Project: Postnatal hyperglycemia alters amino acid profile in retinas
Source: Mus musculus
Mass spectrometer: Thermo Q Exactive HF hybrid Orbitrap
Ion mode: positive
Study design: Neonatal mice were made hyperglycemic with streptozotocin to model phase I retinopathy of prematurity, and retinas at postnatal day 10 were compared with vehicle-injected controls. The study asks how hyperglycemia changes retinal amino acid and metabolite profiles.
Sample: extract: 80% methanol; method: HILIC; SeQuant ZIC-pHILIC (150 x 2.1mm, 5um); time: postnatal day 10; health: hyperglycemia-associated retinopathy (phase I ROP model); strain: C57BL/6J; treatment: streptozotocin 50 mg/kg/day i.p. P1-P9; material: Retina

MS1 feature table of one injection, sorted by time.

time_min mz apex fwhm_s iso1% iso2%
6.92 138.0428 6.0e6 22 5 -
6.92 178.0721 1.5e6 21 - -
6.94 119.0355 5.3e5 20 - -
6.98 273.0838 1.3e7 17 9 -
6.98 137.0165 4.6e6 20 5 -
6.98 154.0722 1.8e6 21 - -
6.98 139.0498 8.6e5 21 - -
6.98 110.0353 6.4e5 21 - -
7.03 137.0742 4.0e6 6 4 -
7.03 240.1087 8.5e5 25 10 -
7.05 364.1359 6.3e5 14 19 -
7.07 137.0753 2.8e6 11 5 -
7.09 181.0094 6.9e5 18 - -
7.11 137.0178 8.5e5 10 - -
7.13 112.0508 2.9e6 18 3 -
7.15 228.0975 1.3e6 18 - -
7.19 268.1399 2.1e6 14 10 -
7.23 262.1645 4.6e6 19 10 1
7.32 427.1083 5.9e5 11 16 -
7.39 132.1019 4.6e7 20 7 -
7.39 121.0722 2.1e7 16 2 -
7.39 86.0970 6.9e6 20 5 -
7.39 102.0666 4.3e6 17 2 -
7.39 219.0973 8.2e5 18 9 -
7.49 198.0871 5.0e5 15 9 -
7.56 204.1749 3.3e6 11 8 -
7.56 137.0747 2.0e6 11 - -
7.56 269.1662 7.6e5 6 - -
7.59 137.0164 1.8e6 8 - -
7.59 205.1203 1.0e6 18 - -
7.61 204.1227 4.2e8 18 10 1
7.61 537.1688 9.8e6 17 20 -
7.61 85.0290 2.5e6 18 - -
7.61 138.0428 2.4e6 18 6 -
7.61 137.0750 1.6e6 19 - -
7.61 144.1019 6.8e5 31 - -
7.61 372.1510 4.8e5 28 - -
7.64 130.0500 7.6e6 15 4 -
7.64 204.1764 2.8e6 13 10 -
7.64 269.1687 8.5e5 18 12 -
7.64 162.0392 6.7e5 12 - -
7.64 162.1137 6.3e5 19 - -
7.64 110.0352 5.8e5 19 - -
7.64 171.0762 5.6e5 13 - -
7.66 141.0658 3.2e6 15 6 -
7.66 178.0722 7.2e5 15 13 -
7.68 137.0457 2.1e8 18 5 -
7.68 269.0875 1.3e8 19 11 1
7.68 162.0759 7.9e7 15 6 1
7.68 239.1057 7.4e6 12 7 3
7.68 430.1566 7.2e6 13 13 2
7.68 204.0699 2.9e6 7 8 -
7.68 116.0709 2.6e6 14 - -
7.68 84.0450 2.6e6 15 - -
7.68 145.0495 1.6e6 15 - -
7.68 270.0849 1.4e6 18 - -
7.68 118.1089 8.4e5 5 - -
7.70 123.0555 5.3e5 17 - -
7.72 112.0509 5.5e5 19 - -
7.75 137.0159 9.7e5 15 - -
7.77 118.0636 3.0e6 7 7 -
7.77 204.0712 9.5e5 5 - -
7.79 559.1508 6.1e6 31 21 3
7.79 400.1824 2.3e6 16 16 -
7.79 407.1996 9.6e5 15 10 -
7.81 118.0629 4.0e6 7 6 -
7.81 118.1089 2.8e6 9 - -
7.83 86.0970 8.1e6 18 4 2
7.83 332.0961 6.3e5 20 16 -
7.86 118.0864 4.2e8 17 6 -
7.86 139.1189 1.7e7 17 - -
7.86 88.0763 1.3e7 17 3 -
7.86 92.1108 4.5e6 17 - -
7.86 189.0867 4.4e6 14 6 -
7.86 133.1053 2.0e6 15 5 -
7.86 119.0834 1.3e6 16 - -
7.88 291.0695 1.1e7 17 9 1
7.88 307.0434 1.1e6 17 12 -
7.88 235.1649 1.0e6 13 8 -
7.91 248.1490 1.2e7 18 10 1
7.91 118.0169 5.4e5 7 - -
7.93 118.0631 3.8e6 11 3 -
7.93 118.0160 6.8e5 8 - -
7.93 118.1560 6.2e5 16 - -
7.96 118.1095 4.8e6 13 - -
7.98 150.0910 9.2e5 12 5 -
7.98 473.1780 7.9e5 19 21 4
8.03 118.1102 1.3e6 14 - -
8.03 150.0920 8.7e5 6 5 -
8.03 164.0917 7.7e5 14 8 -
8.03 146.0600 6.6e5 8 - -
8.03 150.0256 6.6e5 9 - -
8.03 148.0604 6.5e5 13 - -
8.03 203.1389 4.7e5 14 7 -
8.08 150.0582 9.7e7 15 5 5
8.08 156.0720 2.8e7 17 - -
8.08 139.0501 1.6e7 15 6 -
8.08 133.0318 1.4e7 15 4 3
8.08 104.0533 3.8e6 15 3 5
8.08 155.0688 1.2e6 14 - -
8.08 109.0637 8.7e5 17 - -
8.08 102.0555 7.6e5 15 - -
8.08 151.0578 5.7e5 15 - -
8.11 158.0679 1.0e6 14 - -
8.13 205.0969 4.6e7 18 12 -
8.13 188.0704 1.9e7 18 10 -
8.13 227.0788 3.3e6 16 9 -
8.13 409.1869 1.0e6 12 22 3
8.13 146.0601 9.0e5 9 7 -
8.15 171.1127 8.0e5 82 - -
8.15 249.0607 6.2e5 22 13 -
8.15 159.0916 5.5e5 15 - -
8.17 150.0911 6.7e5 5 7 -
8.19 234.0768 1.2e6 37 7 -
8.26 138.0549 3.4e6 16 5 -
8.26 148.0969 7.7e5 14 4 -
8.31 157.0607 5.2e6 15 5 1
8.31 245.1606 4.0e6 18 - -
8.31 144.9822 2.3e6 68 - -
8.31 146.9804 1.1e6 53 - -
8.38 487.1782 7.0e6 16 18 3
8.38 266.0744 5.7e6 18 8 -
8.38 509.1605 1.2e6 15 16 3
8.40 244.0926 2.1e7 18 9 1
8.40 112.0509 1.5e7 18 4 -
8.44 119.0164 1.2e6 14 3 3
8.47 187.1076 3.0e6 17 6 -
8.47 204.1341 4.4e5 18 7 4
8.49 417.1240 9.7e5 14 12 2
8.54 395.1420 3.3e6 13 12 1
8.59 190.0124 8.1e5 25 - -
8.59 175.0419 5.7e5 22 - -
8.59 152.0914 5.1e5 11 - -
8.63 81.0454 4.8e5 14 3 -
8.66 127.0503 9.8e6 14 5 -
8.66 627.1873 2.8e6 12 19 3
8.66 153.0537 1.5e6 19 - -
8.66 196.0204 5.6e5 16 5 -
8.68 152.0565 8.7e7 19 6 -
8.68 174.0385 1.3e7 24 - -
8.68 325.0877 4.9e6 19 9 -
8.68 303.1058 2.9e6 15 9 -
8.68 217.1181 4.9e5 18 - -
8.68 255.1197 4.8e5 17 12 23
8.72 152.0904 8.3e5 15 5 -
8.74 104.0710 2.2e7 16 4 -
8.76 281.1354 6.7e5 11 11 -
8.78 129.1024 5.2e5 14 5 -
8.81 229.1180 4.8e5 24 11 -
8.84 130.0863 1.8e7 15 6 -
8.84 457.1302 1.1e6 9 14 -
8.84 84.0814 1.0e6 13 4 -
8.84 269.1353 7.0e5 9 10 -
8.84 588.1106 6.1e5 14 20 5
8.86 72.0815 5.9e6 7 - -
8.86 130.1591 2.3e6 26 6 -
8.86 166.0722 4.6e5 17 6 5
8.91 118.1093 6.2e5 11 - -
8.91 118.0628 5.0e5 7 - -
8.95 72.0815 8.2e6 9 4 -
8.97 118.0864 6.4e7 14 6 -
8.97 124.1001 1.5e7 14 0 -
8.97 212.0948 1.2e7 91 6 -
8.97 306.0805 6.5e6 33 9 -
8.97 170.0922 4.9e6 17 5 -
8.97 137.0457 2.1e6 5 - -
8.97 77.0919 1.7e6 14 - -
8.97 269.0877 7.5e5 5 - -
8.97 204.1228 7.5e5 5 - -
8.97 116.0483 5.5e5 5 - -
8.97 123.0969 4.5e5 12 - -
9.00 284.0985 5.1e7 18 11 1
9.00 589.1730 1.5e6 23 - -
9.00 567.1909 1.4e6 15 24 4
9.00 116.0931 8.1e5 5 - -
9.00 285.0959 5.8e5 18 11 13
9.00 310.1757 4.8e5 16 18 -
9.02 118.0630 4.8e5 8 8 -
9.06 116.0945 7.7e5 7 - -
9.09 133.0608 3.7e6 14 3 -
9.09 116.0482 3.5e6 7 - -
9.09 115.0507 1.0e6 15 - -
9.11 116.1158 4.8e5 11 - -
9.13 399.1622 1.6e6 14 17 -
9.16 116.0926 2.8e6 10 11 -
9.16 157.0970 9.9e5 24 9 -
9.18 116.0489 3.8e6 6 9 -
9.18 203.1388 1.2e6 15 9 -
9.18 75.0763 9.6e5 8 - -
9.20 116.0930 5.5e6 4 6 -
9.20 122.1087 5.7e5 9 - -
9.23 70.0658 1.6e7 18 4 -
9.23 231.1337 2.4e6 12 10 -
9.25 116.0707 5.1e8 18 6 -
9.25 122.0845 5.4e7 18 - -
9.25 75.0763 1.1e6 9 - -
9.27 121.0813 1.8e6 18 - -
9.27 117.0679 1.5e6 21 10 -
9.27 160.0966 8.1e5 15 - -
9.27 322.0545 6.1e5 31 18 -
